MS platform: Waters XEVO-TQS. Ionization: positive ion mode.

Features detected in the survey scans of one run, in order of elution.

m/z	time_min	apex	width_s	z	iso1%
95.709	5.15	3.8e6	16	-	-
487.721	5.15	3.5e6	12	-	-
386.238	5.15	3.5e6	9	-	-
134.710	5.15	3.4e6	7	-	-
487.785	5.15	3.3e6	14	-	-
301.974	5.15	2.9e6	14	-	-
69.642	5.16	5.5e6	13	-	-
364.020	5.16	5.1e6	21	-	-
363.828	5.16	3.9e6	23	-	-
363.700	5.16	3.8e6	22	-	-
406.663	5.16	3.4e6	12	-	-
94.620	5.18	5.4e6	19	-	-
406.279	5.18	5.4e6	11	-	-
364.084	5.18	5.2e6	19	-	-
152.578	5.18	4.9e6	15	-	-
153.090	5.18	4.3e6	23	-	-
152.834	5.18	4.3e6	16	-	-
137.016	5.18	4.1e6	31	-	-
58.242	5.18	3.8e6	15	-	-
487.849	5.18	3.3e6	12	-	-
95.773	5.18	3.3e6	10	-	-
488.169	5.18	3.0e6	11	-	-
406.215	5.20	5.8e6	17	-	-
348.973	5.20	5.7e6	15	-	-
94.940	5.20	5.6e6	18	-	-
406.535	5.20	4.9e6	31	-	-
349.101	5.20	4.9e6	30	-	-
405.895	5.20	4.7e6	33	-	-
405.959	5.20	4.7e6	31	-	-
349.357	5.20	4.5e6	17	-	-
406.599	5.20	3.9e6	31	-	-
149.184	5.20	2.6e6	29	-	-
157.893	5.20	2.5e6	9	-	-
349.037	5.21	4.7e6	23	-	-
363.892	5.21	4.3e6	21	-	-
57.986	5.21	3.3e6	20	-	-
136.568	5.21	3.3e6	20	-	-
244.984	5.21	3.3e6	15	-	-
109.990	5.21	2.9e6	10	-	-
245.112	5.21	2.8e6	15	-	-
406.855	5.21	2.7e6	15	-	-
55.681	5.21	2.3e6	9	-	-
56.321	5.21	2.3e6	9	-	-
348.781	5.23	4.7e6	18	-	-
348.717	5.23	4.4e6	20	-	-
348.909	5.23	4.3e6	22	-	-
349.165	5.23	3.9e6	25	-	-
56.129	5.23	3.7e6	43	-	-
119.725	5.23	2.9e6	31	-	-
109.734	5.23	2.5e6	6	-	-
122.927	5.25	4.8e6	26	-	-
349.293	5.25	4.3e6	29	-	-
219.049	5.25	3.7e6	9	-	-
71.692	5.25	3.0e6	12	-	-
95.965	5.25	2.6e6	5	-	-
324.897	5.25	2.5e6	6	-	-
83.668	5.25	2.2e6	8	-	-
349.229	5.26	4.6e6	20	-	-
158.085	5.26	2.6e6	8	-	-
148.991	5.28	3.1e6	20	-	-
86.294	5.28	3.0e6	19	-	-
123.311	5.30	4.8e6	20	-	-
123.375	5.30	4.4e6	5	-	-
122.863	5.30	4.2e6	18	-	-
149.120	5.30	3.2e6	33	-	-
104.162	5.30	2.6e6	7	-	-
123.183	5.31	4.7e6	22	-	-
122.671	5.31	3.4e6	16	-	-
118.764	5.31	3.1e6	15	-	-
138.873	5.31	3.1e6	12	-	-
58.050	5.31	2.9e6	4	-	-
122.735	5.31	2.9e6	16	-	-
85.974	5.31	2.8e6	11	-	-
327.010	5.31	2.7e6	4	-	-
378.042	5.33	4.9e6	11	-	-
122.991	5.33	4.6e6	23	-	-
135.479	5.33	4.2e6	28	-	-
123.119	5.33	4.0e6	20	-	-
377.914	5.33	4.0e6	10	-	-
55.873	5.33	3.9e6	55	-	-
136.696	5.33	3.8e6	38	-	-
406.727	5.33	3.3e6	17	-	-
406.791	5.33	3.1e6	16	-	-
279.498	5.33	3.0e6	19	-	-
70.347	5.33	2.8e6	13	-	-
327.266	5.33	2.7e6	10	-	-
84.309	5.33	2.7e6	13	-	-
123.055	5.35	4.7e6	21	-	-
378.426	5.35	4.7e6	11	-	-
56.001	5.35	3.2e6	30	-	-
337.063	5.35	2.7e6	6	-	-
407.303	5.35	2.5e6	6	-	-
122.799	5.36	4.7e6	17	-	-
118.828	5.36	4.2e6	21	-	-
325.025	5.36	3.3e6	17	-	-
83.860	5.36	3.2e6	18	-	-
118.892	5.36	2.7e6	17	-	-
137.336	5.36	2.6e6	6	-	-
123.439	5.36	2.4e6	9	-	-
377.978	5.38	4.0e6	10	-	-
83.989	5.38	3.6e6	31	-	-
86.166	5.40	3.7e6	21	-	-
378.683	5.40	3.4e6	5	-	-
378.170	5.40	3.3e6	9	-	-
139.001	5.40	3.0e6	21	-	-
378.618	5.41	4.2e6	11	-	-
378.106	5.41	4.2e6	12	-	-
370.999	5.41	3.5e6	10	-	-
325.409	5.41	2.8e6	9	-	-
99.231	5.41	2.6e6	5	-	-
377.850	5.43	4.2e6	10	-	-
324.769	5.43	3.3e6	10	-	-
299.028	5.43	2.9e6	11	-	-
394.946	5.43	2.7e6	6	-	-
136.632	5.43	2.5e6	23	-	-
140.282	5.45	3.9e6	17	-	-
295.186	5.45	3.7e6	13	-	-
137.272	5.45	3.5e6	36	-	-
149.055	5.45	3.4e6	16	-	-
55.745	5.45	3.2e6	23	-	-
139.129	5.45	2.8e6	20	-	-
98.783	5.45	2.8e6	8	-	-
334.950	5.46	3.9e6	7	-	-
119.340	5.46	3.4e6	12	-	-
299.156	5.46	3.4e6	12	-	-
83.732	5.46	3.4e6	8	-	-
119.276	5.46	3.3e6	9	-	-
325.089	5.46	3.2e6	9	-	-
148.863	5.46	2.6e6	21	-	-
193.050	5.48	4.4e6	22	-	-
139.513	5.48	3.4e6	17	-	-
218.921	5.48	3.3e6	10	-	-
295.122	5.48	2.9e6	21	-	-
369.142	5.48	2.9e6	9	-	-
259.199	5.50	2.8e6	10	-	-
82.964	5.50	2.4e6	10	-	-
420.749	5.51	4.1e6	23	-	-
385.662	5.51	3.8e6	13	-	-
218.793	5.51	3.7e6	22	-	-
377.082	5.51	3.4e6	11	-	-
259.071	5.51	3.1e6	11	-	-
376.954	5.51	2.9e6	17	-	-
421.454	5.51	2.8e6	7	-	-
87.191	5.53	5.5e6	17	-	-
421.261	5.53	4.9e6	16	-	-
421.005	5.53	4.4e6	22	-	-
421.133	5.53	4.4e6	15	-	-
56.065	5.53	4.2e6	55	-	-
421.069	5.53	3.6e6	22	-	-
420.877	5.53	3.6e6	16	-	-
57.986	5.53	3.0e6	13	-	-
294.802	5.53	2.8e6	9	-	-
89.176	5.53	2.6e6	14	-	-
87.127	5.55	4.9e6	21	-	-
384.637	5.55	4.6e6	16	-	-
385.598	5.55	3.8e6	10	-	-
377.018	5.55	3.7e6	11	-	-
86.614	5.55	3.7e6	15	-	-
139.065	5.55	3.6e6	18	-	-
377.146	5.55	3.5e6	15	-	-
376.762	5.55	3.3e6	12	-	-
259.263	5.55	3.1e6	8	-	-
258.879	5.55	2.8e6	20	-	-
193.242	5.55	2.8e6	8	-	-
94.940	5.55	2.7e6	13	-	-
377.210	5.55	2.4e6	8	-	-
378.106	5.56	5.7e6	12	-	-
384.829	5.56	5.6e6	24	-	-
86.871	5.56	5.4e6	16	-	-
378.362	5.56	5.2e6	33	-	-
378.298	5.56	5.1e6	22	-	-
385.534	5.56	4.7e6	16	-	-
377.914	5.56	4.7e6	14	-	-
258.943	5.56	4.7e6	19	-	-
86.935	5.56	4.7e6	17	-	-
192.922	5.56	4.7e6	11	-	-
378.426	5.56	4.5e6	8	-	-
371.127	5.56	4.1e6	10	-	-
139.642	5.56	4.0e6	14	-	-
86.999	5.56	4.0e6	19	-	-
133.045	5.56	3.8e6	30	-	-
376.698	5.56	3.5e6	14	-	-
294.738	5.56	3.3e6	13	-	-
87.255	5.56	3.2e6	13	-	-
133.173	5.56	3.0e6	8	-	-
379.003	5.56	2.8e6	9	-	-
60.356	5.56	2.8e6	16	-	-
276.745	5.56	2.7e6	17	-	-
100.064	5.56	2.6e6	12	-	-
98.847	5.56	2.5e6	9	-	-
95.132	5.56	2.5e6	7	-	-
133.237	5.56	2.5e6	8	-	-
385.342	5.58	5.6e6	19	-	-
378.170	5.58	5.4e6	19	-	-
384.701	5.58	5.2e6	25	-	-
69.322	5.58	4.9e6	20	-	-
378.234	5.58	4.8e6	31	-	-
86.742	5.58	4.2e6	20	-	-
362.739	5.58	4.0e6	12	-	-
421.390	5.58	3.3e6	11	-	-
